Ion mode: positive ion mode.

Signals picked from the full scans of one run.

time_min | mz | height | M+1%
14.97 | 508.495 | 2.7e1 | -
14.97 | 100.965 | 1.6e1 | -
14.97 | 506.256 | 1.4e1 | -
14.97 | 354.934 | 9.1e0 | -
14.98 | 101.074 | 4.5e1 | -
14.98 | 340.181 | 2.9e1 | -
14.98 | 550.542 | 2.4e1 | -
14.98 | 562.551 | 2.3e1 | -
14.98 | 650.659 | 2.0e1 | -
14.98 | 621.618 | 1.3e1 | -
14.98 | 314.288 | 4.1e1 | -
14.98 | 539.204 | 3.1e1 | -
14.98 | 144.993 | 3.0e1 | -
14.98 | 578.569 | 1.9e1 | -
14.98 | 509.287 | 9.1e0 | -
14.99 | 336.336 | 4.6e1 | -
14.99 | 284.919 | 3.9e1 | -
14.99 | 543.216 | 3.1e1 | -
14.99 | 468.470 | 1.4e1 | -
15.00 | 467.287 | 4.3e1 | -
15.00 | 165.995 | 2.9e1 | -
15.00 | 622.642 | 1.6e1 | -
15.00 | 113.521 | 1.3e1 | -
15.01 | 449.270 | 2.7e1 | -
15.01 | 498.521 | 1.9e1 | -
15.01 | 682.152 | 1.7e1 | -
15.01 | 616.588 | 1.7e1 | -
15.01 | 563.545 | 1.2e1 | -
15.01 | 149.026 | 1.1e1 | -
15.01 | 291.629 | 1.0e1 | -
15.02 | 508.291 | 2.9e1 | -
15.02 | 610.601 | 2.1e1 | -
15.02 | 271.247 | 1.6e1 | -
15.02 | 605.593 | 1.5e1 | -
15.03 | 505.268 | 3.2e1 | -
15.03 | 620.616 | 2.6e1 | -
15.03 | 552.544 | 2.4e1 | -
15.03 | 546.512 | 2.4e1 | -
15.03 | 632.623 | 2.0e1 | -
15.03 | 621.288 | 1.8e1 | -
15.03 | 561.527 | 1.3e1 | -
15.03 | 245.888 | 4.6e1 | -
15.03 | 674.680 | 1.6e1 | -
15.04 | 541.215 | 5.8e1 | -
15.04 | 142.994 | 3.2e1 | -
15.04 | 338.342 | 2.6e1 | -
15.04 | 565.567 | 1.9e1 | -
15.04 | 568.585 | 1.8e1 | -
15.04 | 618.596 | 1.7e1 | -
15.04 | 125.972 | 9.1e0 | -
15.05 | 609.282 | 2.1e1 | -
15.05 | 285.919 | 1.3e1 | -
15.06 | 582.602 | 2.9e1 | -
15.06 | 676.668 | 1.3e1 | -
15.06 | 519.473 | 1.2e1 | -
15.06 | 124.966 | 1.0e1 | -
15.07 | 156.996 | 1.8e1 | -
15.07 | 600.578 | 1.4e1 | -
15.07 | 167.991 | 1.3e1 | -
15.08 | 534.506 | 2.4e1 | -
15.08 | 574.548 | 2.0e1 | -
15.08 | 644.636 | 1.0e1 | -
15.09 | 145.962 | 3.8e1 | -
15.09 | 505.254 | 2.7e1 | -
15.09 | 549.532 | 1.4e1 | -
15.09 | 700.679 | 1.1e1 | -
15.09 | 138.982 | 3.1e1 | -
15.09 | 496.494 | 3.1e1 | -
15.09 | 291.275 | 2.6e1 | -
15.09 | 110.021 | 2.5e1 | -
15.09 | 146.983 | 1.8e1 | -
15.09 | 544.498 | 1.5e1 | -
15.09 | 484.496 | 1.2e1 | -
15.09 | 547.510 | 1.1e1 | -
15.10 | 550.546 | 2.9e1 | -
15.10 | 646.633 | 2.2e1 | -
15.10 | 102.091 | 1.4e1 | -
15.11 | 522.507 | 3.2e1 | -
15.11 | 554.580 | 2.1e1 | -
15.11 | 609.622 | 1.7e1 | -
15.11 | 639.150 | 1.1e1 | -
15.11 | 101.970 | 9.1e0 | -
15.12 | 186.990 | 4.9e1 | -
15.12 | 578.576 | 2.5e1 | -
15.12 | 523.504 | 1.3e1 | -
15.12 | 533.508 | 1.2e1 | -
15.12 | 109.525 | 1.0e1 | -
15.12 | 595.638 | 9.9e0 | -
15.12 | 125.984 | 9.1e0 | -
15.13 | 465.271 | 2.8e1 | -
15.13 | 526.553 | 2.3e1 | -
15.13 | 482.484 | 2.1e1 | -
15.13 | 413.335 | 1.6e1 | -
15.13 | 542.228 | 1.5e1 | -
15.14 | 245.889 | 5.1e1 | -
15.14 | 467.287 | 4.1e1 | -
15.14 | 520.500 | 2.5e1 | -
15.14 | 302.982 | 2.5e1 | -
15.14 | 525.541 | 1.3e1 | -
15.14 | 618.598 | 2.2e1 | -
15.14 | 110.933 | 9.2e0 | -
15.15 | 576.558 | 2.5e1 | -
15.15 | 117.966 | 2.3e1 | -
15.15 | 182.197 | 1.5e1 | -
15.15 | 663.678 | 1.0e1 | -
15.15 | 149.030 | 1.0e1 | -
15.16 | 536.530 | 4.3e1 | -
15.16 | 314.294 | 3.3e1 | -
15.16 | 632.627 | 2.1e1 | -
15.16 | 716.187 | 1.0e1 | -
15.17 | 186.985 | 4.1e1 | -
15.17 | 608.609 | 2.4e1 | -
15.18 | 540.556 | 2.4e1 | -
15.18 | 580.225 | 1.6e1 | -
15.18 | 172.991 | 1.1e1 | -
15.19 | 101.512 | 3.9e1 | -
15.19 | 580.589 | 3.1e1 | -
15.19 | 114.020 | 2.5e1 | -
15.19 | 447.253 | 1.8e1 | -
15.20 | 101.014 | 3.6e1 | -
15.20 | 537.530 | 2.3e1 | -
15.20 | 506.477 | 2.0e1 | -
15.20 | 137.966 | 1.7e1 | -
15.20 | 113.972 | 1.7e1 | -
15.20 | 544.497 | 1.4e1 | -
15.20 | 530.477 | 1.4e1 | -
15.20 | 178.998 | 1.3e1 | -
15.20 | 102.509 | 1.0e1 | -
15.21 | 115.970 | 5.4e1 | -
15.21 | 592.269 | 4.5e1 | -
15.21 | 564.557 | 3.0e1 | -
15.21 | 484.491 | 2.0e1 | -
15.21 | 691.664 | 1.7e1 | -
15.21 | 113.522 | 1.5e1 | -
15.22 | 496.483 | 3.5e1 | 47
15.22 | 604.588 | 2.9e1 | -
15.22 | 314.289 | 2.8e1 | -
15.22 | 560.516 | 2.3e1 | -
15.22 | 286.909 | 1.8e1 | -
15.22 | 273.138 | 1.2e1 | -
15.23 | 102.094 | 1.1e1 | -
15.24 | 642.597 | 2.6e1 | -
15.24 | 539.213 | 1.5e1 | -
15.24 | 570.626 | 1.0e1 | -
15.25 | 165.998 | 3.5e1 | -
15.25 | 596.614 | 2.9e1 | -
15.25 | 546.515 | 2.8e1 | -
15.25 | 146.986 | 2.8e1 | -
15.25 | 453.789 | 2.5e1 | -
15.25 | 588.566 | 2.5e1 | -
15.25 | 498.510 | 2.2e1 | -
15.25 | 618.620 | 2.2e1 | -
15.25 | 136.026 | 1.5e1 | -
15.25 | 576.569 | 3.4e1 | -
15.25 | 648.652 | 2.1e1 | -
15.26 | 541.220 | 3.6e1 | -
15.26 | 286.917 | 2.7e1 | -
15.26 | 100.961 | 2.1e1 | -
15.27 | 636.651 | 2.9e1 | -
15.27 | 590.250 | 2.7e1 | -
15.27 | 632.621 | 2.5e1 | -
15.27 | 482.477 | 2.4e1 | -
15.27 | 676.680 | 1.8e1 | -
15.27 | 480.460 | 1.7e1 | -
15.27 | 704.706 | 1.2e1 | -
15.28 | 550.545 | 3.5e1 | -
15.28 | 534.503 | 3.1e1 | -
15.28 | 447.261 | 2.5e1 | -
15.28 | 539.552 | 2.4e1 | -
15.28 | 609.614 | 1.8e1 | -
15.28 | 543.213 | 1.6e1 | -
15.28 | 637.644 | 1.5e1 | -
15.29 | 145.962 | 4.8e1 | -
15.29 | 494.484 | 3.0e1 | -
15.29 | 541.561 | 1.3e1 | -
15.29 | 102.510 | 1.0e1 | -
15.30 | 538.541 | 4.6e1 | -
15.30 | 338.349 | 3.2e1 | -
15.30 | 496.493 | 2.8e1 | -
15.30 | 582.222 | 2.5e1 | -
15.30 | 607.599 | 2.5e1 | -
15.30 | 563.542 | 1.5e1 | -
15.30 | 690.665 | 1.5e1 | -
15.30 | 395.219 | 1.2e1 | -
15.30 | 394.216 | 1.1e1 | -
15.30 | 105.958 | 1.0e1 | -
15.31 | 100.015 | 5.6e1 | -
15.31 | 559.134 | 3.0e1 | 37
15.31 | 256.921 | 1.7e1 | -
15.31 | 456.473 | 1.4e1 | -
15.31 | 637.312 | 1.3e1 | -
15.31 | 138.983 | 3.6e1 | -
15.31 | 510.520 | 2.8e1 | -
15.31 | 648.664 | 2.3e1 | -
15.31 | 598.530 | 1.6e1 | -
15.31 | 547.513 | 1.4e1 | -
15.31 | 533.484 | 1.1e1 | -
15.31 | 521.515 | 1.0e1 | -
15.32 | 270.288 | 3.0e1 | -
15.32 | 616.603 | 2.2e1 | -
15.32 | 103.963 | 2.1e1 | -
15.32 | 156.995 | 1.8e1 | -
15.33 | 578.581 | 3.8e1 | -
15.33 | 165.995 | 3.1e1 | -
15.33 | 523.514 | 2.2e1 | -
15.33 | 509.500 | 1.6e1 | -
15.33 | 302.902 | 1.1e1 | -
15.34 | 608.619 | 3.4e1 | -
15.34 | 512.525 | 3.3e1 | 34
15.34 | 495.477 | 1.1e1 | -
15.35 | 541.212 | 2.3e1 | -
15.35 | 551.549 | 2.0e1 | -
15.35 | 113.971 | 1.7e1 | -
15.36 | 223.995 | 5.4e1 | -
15.36 | 630.597 | 2.4e1 | -
15.36 | 527.551 | 1.4e1 | -
15.36 | 183.964 | 1.0e1 | -
15.36 | 284.919 | 3.6e1 | -
15.36 | 644.608 | 2.1e1 | -
15.36 | 530.475 | 1.3e1 | -
15.36 | 504.464 | 1.1e1 | -
15.36 | 422.372 | 1.0e1 | -
15.37 | 313.284 | 4.3e1 | -
15.37 | 646.633 | 3.4e1 | -
15.37 | 604.591 | 3.0e1 | -
15.37 | 568.589 | 2.7e1 | -
15.37 | 561.533 | 2.5e1 | -
15.37 | 100.966 | 1.9e1 | -
15.37 | 657.623 | 1.5e1 | -
15.38 | 101.013 | 3.0e1 | -
15.38 | 537.524 | 2.4e1 | -
15.38 | 589.566 | 1.6e1 | -
15.38 | 573.539 | 1.1e1 | -
15.38 | 499.511 | 9.1e0 | -
15.39 | 538.548 | 4.7e1 | -
15.39 | 580.589 | 4.2e1 | -
15.39 | 317.290 | 3.8e1 | -
15.39 | 549.524 | 2.6e1 | -
15.39 | 539.540 | 2.3e1 | -
15.39 | 579.576 | 2.0e1 | -
15.39 | 639.178 | 1.6e1 | -
15.39 | 544.500 | 1.3e1 | -
15.39 | 680.643 | 1.3e1 | -
15.40 | 510.511 | 4.3e1 | -
15.40 | 534.513 | 3.4e1 | -
15.40 | 482.479 | 2.6e1 | -
15.40 | 136.035 | 9.1e0 | -
15.41 | 100.016 | 4.8e1 | -
15.41 | 548.533 | 3.6e1 | -
15.41 | 480.458 | 2.5e1 | -
15.42 | 620.624 | 4.2e1 | -
15.42 | 540.550 | 4.1e1 | -
15.42 | 582.596 | 3.3e1 | -
15.42 | 574.548 | 2.9e1 | -
15.42 | 575.544 | 2.1e1 | -
15.42 | 497.500 | 1.7e1 | -
15.42 | 468.479 | 1.6e1 | -
15.42 | 302.909 | 1.5e1 | -
15.42 | 101.968 | 1.4e1 | -
15.42 | 470.480 | 1.4e1 | -
15.42 | 149.032 | 1.0e1 | -
15.42 | 124.966 | 9.5e0 | -
15.42 | 223.999 | 5.2e1 | -
15.42 | 526.537 | 3.9e1 | -
15.42 | 608.612 | 3.6e1 | -
15.42 | 636.648 | 3.5e1 | -
15.42 | 634.643 | 3.1e1 | -
15.42 | 492.461 | 2.1e1 | -
15.42 | 541.563 | 2.0e1 | -
15.42 | 518.483 | 1.4e1 | -
15.42 | 102.509 | 1.3e1 | -
15.43 | 566.577 | 4.8e1 | -
15.43 | 510.506 | 3.4e1 | -
15.43 | 616.588 | 3.0e1 | -
15.43 | 674.662 | 1.7e1 | -
15.43 | 639.681 | 1.0e1 | -
15.44 | 678.683 | 2.1e1 | -
15.44 | 702.696 | 1.7e1 | -
15.44 | 465.277 | 1.4e1 | -
15.44 | 668.621 | 1.2e1 | -
15.45 | 664.678 | 2.8e1 | -
15.45 | 662.674 | 2.6e1 | -
15.45 | 523.503 | 1.7e1 | -
15.45 | 495.478 | 1.4e1 | -
15.45 | 339.360 | 1.2e1 | -
15.45 | 687.671 | 1.0e1 | -
15.46 | 540.563 | 3.6e1 | -
15.46 | 512.525 | 3.0e1 | -
15.46 | 146.986 | 2.3e1 | -
15.46 | 680.727 | 1.1e1 | -
15.46 | 183.970 | 1.1e1 | -
15.47 | 550.544 | 5.6e1 | -
15.47 | 596.620 | 3.5e1 | -
15.47 | 682.629 | 1.4e1 | -
15.47 | 564.555 | 4.9e1 | -
15.47 | 507.282 | 4.0e1 | -
15.47 | 609.616 | 1.8e1 | -
15.47 | 643.617 | 1.0e1 | -
15.48 | 538.540 | 4.9e1 | -
15.48 | 117.963 | 1.9e1 | -
15.48 | 720.739 | 1.6e1 | -
15.48 | 629.591 | 1.4e1 | -
15.48 | 301.153 | 9.9e0 | -
15.49 | 592.592 | 4.2e1 | -
15.49 | 522.507 | 3.6e1 | -
15.49 | 630.609 | 3.2e1 | -
15.49 | 710.660 | 9.2e0 | -
15.50 | 624.654 | 2.9e1 | -
15.50 | 676.678 | 2.1e1 | -
15.50 | 335.329 | 2.0e1 | -
15.50 | 663.647 | 1.9e1 | -
15.50 | 124.968 | 1.1e1 | -
15.51 | 540.557 | 4.7e1 | -
15.51 | 568.584 | 3.9e1 | -
15.51 | 560.521 | 3.7e1 | -
15.51 | 567.577 | 2.2e1 | -
15.51 | 591.561 | 2.1e1 | -
15.51 | 521.498 | 1.8e1 | -
15.51 | 530.476 | 1.3e1 | -
15.52 | 590.575 | 5.3e1 | -
15.52 | 223.996 | 5.1e1 | -
15.52 | 564.559 | 4.6e1 | -
15.52 | 520.491 | 2.8e1 | -
15.52 | 579.569 | 2.6e1 | -
15.52 | 660.658 | 2.4e1 | -
15.52 | 586.543 | 2.3e1 | -
15.52 | 635.649 | 2.1e1 | -
15.52 | 542.572 | 1.4e1 | -
15.52 | 544.505 | 1.2e1 | -
15.53 | 554.568 | 4.7e1 | -
15.53 | 574.552 | 4.1e1 | 48
15.53 | 927.249 | 1.8e1 | -
15.53 | 677.692 | 1.4e1 | -
15.53 | 170.105 | 1.1e1 | -
15.53 | 102.094 | 9.1e0 | -
15.53 | 186.986 | 4.1e1 | -
15.53 | 546.523 | 3.2e1 | -
15.53 | 661.644 | 2.1e1 | -
15.53 | 492.480 | 1.4e1 | -
15.54 | 616.588 | 3.2e1 | -
15.54 | 626.643 | 1.9e1 | -
15.54 | 114.020 | 1.7e1 | -
15.54 | 341.913 | 9.1e0 | -
15.55 | 524.520 | 5.4e1 | -
15.55 | 608.615 | 3.9e1 | -
15.55 | 658.633 | 2.5e1 | -
15.55 | 506.482 | 1.9e1 | -
15.55 | 649.644 | 1.9e1 | -
15.55 | 125.979 | 1.0e1 | -
15.56 | 593.285 | 4.9e1 | -
15.56 | 650.660 | 4.1e1 | -
15.56 | 638.662 | 2.9e1 | -
15.56 | 549.520 | 2.5e1 | -
15.56 | 663.658 | 2.2e1 | -
15.56 | 583.604 | 1.4e1 | -
15.56 | 167.990 | 9.1e0 | -
15.57 | 510.512 | 4.4e1 | -
15.57 | 606.606 | 3.8e1 | -
15.57 | 474.324 | 3.4e1 | -
15.57 | 662.660 | 3.0e1 | -
15.57 | 512.533 | 3.0e1 | -
15.57 | 652.674 | 2.7e1 | -
15.57 | 166.002 | 2.4e1 | -
15.57 | 591.579 | 2.2e1 | -
15.57 | 637.648 | 1.8e1 | -
15.57 | 513.530 | 1.3e1 | -
15.58 | 634.640 | 3.8e1 | -
15.58 | 568.595 | 3.2e1 | -
15.58 | 523.522 | 2.0e1 | -
15.58 | 631.615 | 1.9e1 | -
15.58 | 615.570 | 1.7e1 | -
15.58 | 553.551 | 2.1e1 | -
15.58 | 574.379 | 1.6e1 | -
15.58 | 584.633 | 1.5e1 | -
15.58 | 154.970 | 9.1e0 | -
15.58 | 654.706 | 9.1e0 | -
15.59 | 578.577 | 5.6e1 | -
15.59 | 618.598 | 4.6e1 | -
15.59 | 566.576 | 4.6e1 | -
15.59 | 593.600 | 2.7e1 | -
15.59 | 498.514 | 2.5e1 | -
15.59 | 103.963 | 2.2e1 | -
15.59 | 605.585 | 2.1e1 | -
15.59 | 587.537 | 2.0e1 | -
15.59 | 136.029 | 1.2e1 | -
15.59 | 157.092 | 9.7e0 | -
15.60 | 534.511 | 3.2e1 | -
15.60 | 614.576 | 3.2e1 | -
15.60 | 245.891 | 2.7e1 | -
15.61 | 567.574 | 3.2e1 | -
15.61 | 537.534 | 2.1e1 | -
15.61 | 617.419 | 1.5e1 | -
15.61 | 716.209 | 1.0e1 | -
15.62 | 564.550 | 5.7e1 | -
15.62 | 622.624 | 4.4e1 | -
15.62 | 544.502 | 1.2e1 | -
15.63 | 624.644 | 4.0e1 | -
15.63 | 579.570 | 3.2e1 | -
15.63 | 621.613 | 2.9e1 | -
15.63 | 546.502 | 2.7e1 | -
